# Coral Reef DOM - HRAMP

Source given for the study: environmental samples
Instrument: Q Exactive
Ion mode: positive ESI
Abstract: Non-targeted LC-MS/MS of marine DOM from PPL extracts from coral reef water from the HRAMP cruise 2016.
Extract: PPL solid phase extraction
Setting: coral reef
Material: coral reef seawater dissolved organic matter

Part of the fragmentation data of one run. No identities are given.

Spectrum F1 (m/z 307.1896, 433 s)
109.065 : 10 / 119.086 : 6 / 123.081 : 13 / 127.076 : 6 / 133.101 : 7 / 145.101 : 9 /
151.075 : 100 / 161.096 : 6 / 187.112 : 8 / 189.128 : 28 / 207.138 : 40 / 233.117 : 9 /
289.180 : 21 / 307.190 : 34

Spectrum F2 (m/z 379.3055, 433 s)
95.085 : 46 / 109.065 : 44 / 145.122 : 62 / 161.096 : 44 / 213.127 : 49 / 255.138 : 60 /
269.152 : 45 / 273.149 : 58 / 301.143 : 46 / 315.159 : 49 / 333.169 : 58 / 343.154 : 44 /
361.164 : 100 / 361.202 : 58

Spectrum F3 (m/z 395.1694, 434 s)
95.086 : 22 / 107.085 : 22 / 109.065 : 21 / 119.086 : 22 / 157.101 : 21 / 161.096 : 24 /
257.154 : 25 / 299.164 : 27 / 331.152 : 25 / 331.190 : 30 / 359.186 : 28 / 363.141 : 24 /
377.197 : 32 / 395.166 : 100

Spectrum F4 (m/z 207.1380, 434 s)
105.070 : 30 / 107.086 : 42 / 109.101 : 59 / 119.086 : 38 / 121.101 : 29 / 133.101 : 28 /
147.081 : 28 / 147.117 : 63 / 149.096 : 72 / 151.075 : 69 / 161.133 : 36 / 165.127 : 65 /
189.127 : 63 / 207.138 : 100

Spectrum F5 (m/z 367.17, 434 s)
107.086 : 15 / 119.086 : 16 / 121.101 : 21 / 145.101 : 17 / 157.101 : 17 / 243.137 : 18 /
257.153 : 15 / 289.143 : 15 / 303.158 : 18 / 331.190 : 19 / 335.145 : 16 / 349.164 : 23 /
349.202 : 17 / 367.172 : 100

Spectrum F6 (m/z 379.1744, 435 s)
107.086 : 16 / 119.085 : 14 / 145.101 : 14 / 157.101 : 19 / 273.148 : 16 / 287.163 : 17 /
301.142 : 19 / 315.158 : 20 / 319.153 : 22 / 343.154 : 14 / 347.148 : 17 / 361.162 : 29 /
361.201 : 18 / 379.172 : 100

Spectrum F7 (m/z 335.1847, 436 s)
107.086 : 12 / 119.086 : 18 / 121.101 : 12 / 133.101 : 12 / 145.101 : 12 / 159.117 : 14 /
243.137 : 13 / 257.153 : 13 / 271.169 : 21 / 289.180 : 19 / 299.163 : 15 / 303.158 : 12 /
317.175 : 31 / 335.184 : 100

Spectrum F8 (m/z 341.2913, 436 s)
112.112 : 3 / 116.107 : 3 / 152.144 : 31 / 153.128 : 6 / 170.154 : 18 / 212.176 : 15 /
226.192 : 11 / 250.217 : 7 / 267.243 : 32 / 268.227 : 23 / 293.222 : 6 / 310.248 : 6 /
324.265 : 7 / 341.292 : 100

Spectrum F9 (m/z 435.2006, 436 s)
93.070 : 9 / 95.049 : 9 / 105.070 : 8 / 109.065 : 9 / 109.101 : 8 / 119.086 : 12 /
133.101 : 9 / 145.101 : 12 / 157.101 : 10 / 371.185 : 12 / 385.165 : 9 / 403.174 : 8 /
417.186 : 15 / 435.197 : 100

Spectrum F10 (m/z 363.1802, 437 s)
145.101 : 10 / 157.101 : 13 / 159.117 : 10 / 171.117 : 10 / 197.132 : 10 / 257.153 : 10 /
271.169 : 13 / 285.148 : 12 / 299.163 : 16 / 303.156 : 11 / 317.175 : 19 / 327.159 : 11 /
345.169 : 30 / 363.178 : 100

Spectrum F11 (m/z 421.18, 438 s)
105.070 : 11 / 107.086 : 11 / 109.065 : 11 / 121.101 : 10 / 145.101 : 10 / 157.101 : 10 /
325.142 : 11 / 357.170 : 9 / 375.180 : 9 / 385.203 : 11 / 389.158 : 12 / 403.167 : 16 /
403.215 : 11 / 421.177 : 100

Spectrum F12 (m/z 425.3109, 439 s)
81.070 : 28 / 83.086 : 10 / 85.065 : 38 / 97.065 : 12 / 99.081 : 100 / 113.060 : 10 /
115.075 : 12 / 117.091 : 35 / 143.107 : 20 / 155.107 : 16 / 157.123 : 32 / 175.133 : 9 /
215.165 : 12 / 425.311 : 8

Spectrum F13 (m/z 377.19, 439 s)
93.070 : 12 / 97.065 : 12 / 107.086 : 12 / 109.065 : 12 / 119.086 : 13 / 145.101 : 12 /
299.164 : 12 / 313.179 : 14 / 331.191 : 15 / 341.176 : 12 / 345.169 : 11 / 359.144 : 16 /
359.186 : 21 / 377.195 : 100

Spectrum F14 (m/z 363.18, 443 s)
107.086 : 9 / 135.081 : 9 / 145.101 : 8 / 157.101 : 9 / 239.143 : 9 / 257.155 : 11 /
299.164 : 18 / 303.159 : 12 / 317.175 : 12 / 327.159 : 12 / 331.153 : 11 / 345.169 : 22 /
345.206 : 9 / 363.178 : 100

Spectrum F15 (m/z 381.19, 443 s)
107.086 : 22 / 109.065 : 25 / 145.101 : 23 / 149.096 : 21 / 159.117 : 20 / 173.096 : 22 /
257.154 : 23 / 285.148 : 21 / 303.159 : 38 / 317.174 : 27 / 345.171 : 24 / 349.164 : 20 /
363.180 : 40 / 381.188 : 100

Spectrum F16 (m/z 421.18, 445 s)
93.070 : 12 / 95.085 : 12 / 105.070 : 13 / 107.085 : 14 / 119.086 : 12 / 121.101 : 14 /
171.117 : 12 / 187.112 : 16 / 343.190 : 16 / 357.169 : 13 / 389.159 : 17 / 403.164 : 21 /
403.212 : 16 / 421.179 : 100

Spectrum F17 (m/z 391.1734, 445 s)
149.024 : 19 / 165.070 : 3 / 166.078 : 10 / 202.050 : 4 / 203.043 : 100 / 373.160 : 3 /
373.205 : 4 / 391.170 : 21

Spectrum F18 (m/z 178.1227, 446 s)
91.054 : 10 / 119.049 : 35 / 122.060 : 3 / 161.096 : 4 / 178.123 : 100

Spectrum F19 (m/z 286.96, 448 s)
98.984 : 100 / 125.000 : 71 / 160.977 : 56 / 162.974 : 29 / 186.992 : 7 / 188.989 : 5 /
222.969 : 26 / 224.966 : 48 / 286.958 : 41

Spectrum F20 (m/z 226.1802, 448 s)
81.070 : 6 / 83.086 : 7 / 95.086 : 5 / 97.101 : 4 / 107.086 : 4 / 110.097 : 4 /
121.101 : 3 / 138.092 : 3 / 163.148 : 7 / 180.175 : 28 / 181.159 : 3 / 198.185 : 4 /
208.170 : 42 / 226.180 : 100

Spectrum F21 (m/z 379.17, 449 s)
95.086 : 12 / 107.086 : 12 / 157.101 : 11 / 159.117 : 11 / 255.138 : 13 / 273.148 : 12 /
283.168 : 14 / 287.165 : 14 / 301.143 : 14 / 315.159 : 16 / 347.149 : 14 / 361.159 : 15 /
361.204 : 14 / 379.172 : 100

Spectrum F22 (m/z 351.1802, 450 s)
81.070 : 14 / 95.086 : 13 / 107.086 : 14 / 109.101 : 15 / 119.086 : 17 / 157.101 : 16 /
227.143 : 15 / 273.149 : 16 / 287.164 : 21 / 305.175 : 16 / 315.159 : 19 / 333.169 : 35 /
333.206 : 14 / 351.178 : 100

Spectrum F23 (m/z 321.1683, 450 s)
107.085 : 3 / 119.086 : 4 / 121.102 : 3 / 171.117 : 3 / 173.133 : 3 / 229.122 : 3 /
243.139 : 5 / 257.153 : 5 / 261.148 : 5 / 275.164 : 4 / 285.148 : 3 / 285.184 : 3 /
303.158 : 5 / 321.167 : 100

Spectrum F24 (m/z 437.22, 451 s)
93.070 : 17 / 95.049 : 13 / 95.086 : 22 / 107.086 : 15 / 109.065 : 16 / 119.086 : 17 /
121.102 : 15 / 133.101 : 14 / 145.102 : 17 / 149.096 : 15 / 159.117 : 14 / 161.096 : 17 /
419.205 : 22 / 437.216 : 100

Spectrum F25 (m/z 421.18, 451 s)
81.070 : 10 / 93.070 : 12 / 95.086 : 12 / 107.086 : 9 / 121.101 : 12 / 133.102 : 10 /
147.117 : 10 / 325.180 : 9 / 357.170 : 11 / 375.180 : 9 / 389.158 : 13 / 403.172 : 15 /
403.213 : 11 / 421.176 : 100

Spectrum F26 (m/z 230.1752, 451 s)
81.070 : 4 / 93.070 : 5 / 95.086 : 4 / 97.065 : 7 / 107.086 : 7 / 135.117 : 31 /
152.144 : 15 / 153.127 : 20 / 163.112 : 5 / 170.154 : 6 / 180.138 : 6 / 198.149 : 100

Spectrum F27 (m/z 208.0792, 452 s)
84.960 : 100 / 102.970 : 13 / 125.986 : 22 / 143.997 : 28 / 190.069 : 59 / 208.079 : 3

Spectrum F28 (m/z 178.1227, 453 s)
88.022 : 1 / 91.054 : 12 / 119.049 : 41 / 146.096 : 2 / 178.123 : 100

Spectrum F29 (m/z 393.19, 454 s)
93.070 : 10 / 109.101 : 11 / 133.101 : 11 / 145.101 : 12 / 171.117 : 12 / 173.096 : 10 /
269.153 : 12 / 273.149 : 10 / 287.163 : 11 / 329.174 : 13 / 361.164 : 13 / 375.178 : 20 /
375.218 : 11 / 393.188 : 100

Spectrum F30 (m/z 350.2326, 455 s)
85.029 : 100 / 144.102 : 3 / 161.133 : 48 / 291.159 : 13 / 350.233 : 67

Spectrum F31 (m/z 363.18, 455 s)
107.085 : 10 / 119.086 : 12 / 157.102 : 10 / 159.117 : 17 / 171.117 : 12 / 257.153 : 12 /
285.148 : 17 / 299.164 : 19 / 317.175 : 15 / 327.158 : 11 / 331.152 : 12 / 345.169 : 27 /
346.158 : 11 / 363.178 : 100

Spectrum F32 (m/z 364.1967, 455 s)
83.049 : 4 / 101.060 : 8 / 111.044 : 30 / 115.076 : 4 / 129.055 : 10 / 143.070 : 8 /
187.097 : 100 / 201.112 : 58

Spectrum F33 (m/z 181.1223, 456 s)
79.054 : 12 / 93.070 : 19 / 105.070 : 24 / 107.086 : 100 / 121.101 : 92 / 131.086 : 6 /
149.096 : 48 / 181.122 : 9

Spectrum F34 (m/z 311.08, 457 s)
93.070 : 5 / 107.086 : 5 / 121.101 : 5 / 123.080 : 5 / 131.086 : 5 / 145.102 : 6 /
159.117 : 5 / 173.096 : 7 / 177.091 : 5 / 187.112 : 5 / 205.122 : 6 / 233.117 : 5 /
279.121 : 5 / 311.078 : 100

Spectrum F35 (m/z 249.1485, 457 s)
83.086 : 8 / 93.070 : 3 / 95.049 : 100 / 107.086 : 6 / 111.081 : 13 / 125.097 : 3 /
145.101 : 3 / 153.091 : 8 / 165.091 : 3 / 189.127 : 3 / 191.107 : 5 / 207.138 : 8 /
231.138 : 4 / 249.148 : 21

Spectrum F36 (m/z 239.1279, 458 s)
95.049 : 6 / 105.034 : 100 / 117.055 : 12 / 119.086 : 7 / 133.101 : 8 / 149.060 : 24 /
161.096 : 7 / 163.076 : 75 / 165.091 : 5 / 179.107 : 9 / 207.103 : 4 / 221.118 : 5 /
221.153 : 5 / 239.127 : 9

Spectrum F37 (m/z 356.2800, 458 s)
81.070 : 10 / 84.081 : 5 / 95.086 : 2 / 121.102 : 1 / 123.117 : 23 / 139.112 : 1 /
140.143 : 14 / 217.144 : 3 / 321.170 : 1 / 356.280 : 100

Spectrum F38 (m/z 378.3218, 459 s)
88.076 : 10 / 102.091 : 9 / 228.233 : 85 / 272.258 : 3 / 315.158 : 3 / 343.154 : 3 /
360.311 : 13 / 361.164 : 6 / 361.203 : 4 / 378.322 : 100

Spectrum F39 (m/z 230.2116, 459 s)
81.070 : 29 / 83.086 : 41 / 95.086 : 48 / 97.065 : 21 / 97.101 : 53 / 107.086 : 25 /
111.081 : 18 / 121.101 : 45 / 125.096 : 18 / 135.117 : 36 / 139.112 : 19 / 177.164 : 100 /
195.175 : 65 / 212.201 : 29

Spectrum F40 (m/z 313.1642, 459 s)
119.086 : 33 / 133.101 : 31 / 147.081 : 43 / 151.076 : 54 / 161.096 : 63 / 175.148 : 24 /
189.091 : 43 / 193.086 : 56 / 207.102 : 27 / 207.138 : 36 / 221.117 : 55 / 231.138 : 24 /
249.148 : 100 / 281.138 : 58

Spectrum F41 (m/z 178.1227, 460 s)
91.054 : 13 / 119.049 : 43 / 178.123 : 100

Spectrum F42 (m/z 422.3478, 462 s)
84.081 : 1 / 88.076 : 5 / 102.091 : 3 / 132.102 : 2 / 146.118 : 3 / 210.222 : 1 /
213.112 : 2 / 228.232 : 40 / 272.258 : 33 / 360.311 : 10 / 387.204 : 1 / 404.338 : 7 /
405.190 : 1 / 422.348 : 100

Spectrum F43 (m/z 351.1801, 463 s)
95.086 : 14 / 107.086 : 17 / 145.101 : 16 / 157.101 : 14 / 231.138 : 15 / 245.154 : 16 /
259.169 : 17 / 273.148 : 16 / 287.164 : 23 / 305.176 : 15 / 315.159 : 20 / 319.152 : 15 /
333.170 : 24 / 351.178 : 100

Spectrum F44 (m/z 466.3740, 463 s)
86.097 : 2 / 88.076 : 2 / 89.060 : 2 / 114.091 : 3 / 132.102 : 2 / 146.118 : 3 /
184.207 : 2 / 210.222 : 2 / 228.232 : 9 / 272.258 : 30 / 316.285 : 29 / 360.311 : 19 /
404.338 : 8 / 466.374 : 100

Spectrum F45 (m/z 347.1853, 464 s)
107.086 : 12 / 119.086 : 15 / 145.101 : 11 / 157.101 : 11 / 159.117 : 13 / 171.117 : 13 /
227.107 : 11 / 241.159 : 14 / 283.169 : 17 / 287.164 : 11 / 301.179 : 16 / 311.165 : 16 /
329.175 : 26 / 347.183 : 100

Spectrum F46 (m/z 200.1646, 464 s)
81.070 : 100 / 85.065 : 59 / 91.054 : 11 / 95.086 : 100 / 105.070 : 17 / 119.086 : 16 /
121.101 : 15 / 123.117 : 19 / 128.951 : 12 / 137.133 : 11 / 147.117 : 63 / 165.128 : 48 /
183.138 : 25 / 200.165 : 11

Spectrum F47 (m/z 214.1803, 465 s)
81.070 : 38 / 91.054 : 9 / 95.086 : 21 / 105.070 : 14 / 107.085 : 7 / 119.086 : 16 /
121.101 : 11 / 123.117 : 10 / 147.117 : 32 / 164.144 : 8 / 165.128 : 11 / 182.154 : 19 /
197.154 : 18 / 214.180 : 100

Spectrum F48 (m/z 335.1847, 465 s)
81.070 : 15 / 107.086 : 17 / 119.086 : 16 / 145.101 : 15 / 147.117 : 19 / 159.117 : 14 /
175.112 : 17 / 257.153 : 15 / 289.181 : 16 / 299.200 : 17 / 317.135 : 14 / 317.175 : 23 /
317.212 : 15 / 335.184 : 100

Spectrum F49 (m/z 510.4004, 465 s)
84.081 : 2 / 86.097 : 3 / 89.060 : 3 / 114.092 : 4 / 176.128 : 3 / 184.206 : 2 /
190.144 : 3 / 210.222 : 3 / 212.237 : 2 / 228.233 : 6 / 272.259 : 2 / 316.285 : 55 /
404.338 : 27 / 510.401 : 100

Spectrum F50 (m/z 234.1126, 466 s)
202.087 : 18 / 204.066 : 11 / 219.089 : 100 / 234.113 : 61

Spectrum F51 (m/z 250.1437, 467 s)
158.097 : 72 / 190.123 : 100 / 218.117 : 12

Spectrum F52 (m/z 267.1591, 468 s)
97.065 : 24 / 133.102 : 15 / 135.081 : 34 / 147.081 : 15 / 147.117 : 15 / 151.112 : 16 /
175.112 : 23 / 189.128 : 38 / 193.123 : 52 / 207.138 : 68 / 217.123 : 67 / 235.133 : 70 /
249.149 : 45 / 267.159 : 100

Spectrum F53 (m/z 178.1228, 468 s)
91.054 : 13 / 119.049 : 41 / 178.123 : 100

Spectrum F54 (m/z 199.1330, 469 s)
79.055 : 9 / 81.070 : 9 / 93.070 : 16 / 95.086 : 5 / 105.070 : 20 / 107.086 : 98 /
109.065 : 27 / 111.044 : 8 / 121.101 : 100 / 131.086 : 10 / 139.112 : 10 / 149.096 : 93 /
167.107 : 27 / 181.123 : 25

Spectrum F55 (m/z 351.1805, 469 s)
95.086 : 21 / 107.085 : 17 / 159.117 : 18 / 185.133 : 15 / 227.143 : 16 / 245.154 : 17 /
273.148 : 20 / 287.164 : 18 / 287.200 : 15 / 305.174 : 17 / 315.196 : 18 / 333.168 : 26 /
333.206 : 24 / 351.178 : 100

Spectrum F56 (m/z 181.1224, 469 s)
79.055 : 12 / 83.086 : 6 / 93.070 : 21 / 105.070 : 24 / 107.086 : 100 / 121.065 : 4 /
121.101 : 93 / 123.080 : 4 / 131.086 : 7 / 135.117 : 6 / 137.097 : 3 / 149.096 : 47 /
163.112 : 7 / 181.122 : 17

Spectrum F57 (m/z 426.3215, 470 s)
81.070 : 8 / 93.070 : 8 / 95.086 : 11 / 101.060 : 15 / 107.086 : 10 / 109.101 : 7 /
121.102 : 7 / 137.096 : 12 / 348.290 : 9 / 366.299 : 12 / 391.212 : 7 / 408.310 : 10 /
409.186 : 8 / 426.322 : 100

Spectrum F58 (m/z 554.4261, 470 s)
88.076 : 3 / 89.060 : 2 / 132.102 : 3 / 146.118 : 2 / 212.237 : 3 / 228.232 : 23 /
272.258 : 31 / 316.285 : 15 / 360.311 : 7 / 404.338 : 4 / 448.364 : 7 / 492.390 : 7 /
536.415 : 6 / 554.427 : 100

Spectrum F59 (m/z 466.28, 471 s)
84.045 : 10 / 102.055 : 17 / 119.086 : 4 / 124.076 : 7 / 142.086 : 7 / 222.150 : 5 /
228.232 : 5 / 234.150 : 11 / 272.259 : 7 / 316.284 : 3 / 448.270 : 100 / 466.279 : 70

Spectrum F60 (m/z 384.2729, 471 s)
119.049 : 34 / 120.053 : 17 / 192.138 : 100 / 193.142 : 96
